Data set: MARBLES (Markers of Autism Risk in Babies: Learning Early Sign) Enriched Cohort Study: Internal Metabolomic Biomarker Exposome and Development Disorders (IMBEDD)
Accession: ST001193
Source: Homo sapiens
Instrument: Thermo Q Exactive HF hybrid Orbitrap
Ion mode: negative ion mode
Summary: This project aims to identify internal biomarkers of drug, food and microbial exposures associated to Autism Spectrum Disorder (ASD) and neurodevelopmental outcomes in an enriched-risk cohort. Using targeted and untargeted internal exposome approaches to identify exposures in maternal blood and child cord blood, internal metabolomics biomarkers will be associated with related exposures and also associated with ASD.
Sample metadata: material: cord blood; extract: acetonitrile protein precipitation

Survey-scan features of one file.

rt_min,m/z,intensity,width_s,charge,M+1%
0.76,271.070,7.8e5,6,-,-
0.76,293.049,1.3e6,6,-,-
0.76,239.078,9.3e5,6,-,-
0.76,118.041,8.8e5,7,-,-
0.76,117.276,1.8e6,2,-,-
0.76,226.065,1.2e6,7,1,23
0.76,117.296,7.2e5,2,-,-
0.76,123.048,5.7e5,7,-,-
0.76,493.281,5.6e5,4,-,-
0.76,246.905,4.5e5,3,-,-
0.76,233.086,4.1e5,5,-,-
0.78,397.206,4.9e6,6,-,-
0.78,165.092,4.8e6,3,1,13
0.78,581.241,6.1e5,4,1,43
0.78,141.092,5.0e5,3,-,-
0.80,117.278,6.3e5,5,-,-
0.81,286.937,8.3e5,8,-,-
0.81,218.950,1.2e6,7,-,-
0.83,234.924,6.0e5,8,-,-
0.83,117.279,5.8e5,2,-,-
0.83,302.911,5.0e5,8,-,-
0.84,112.986,1.9e7,2,-,-
0.84,128.981,8.3e5,8,-,-
0.85,354.925,6.5e5,9,-,-
0.88,112.986,2.0e7,2,-,-
0.88,117.278,4.8e5,1,-,-
0.89,117.277,5.2e5,3,-,-
0.89,143.108,5.3e5,3,1,10
0.90,112.986,2.0e7,2,-,-
0.91,117.276,5.7e5,2,-,-
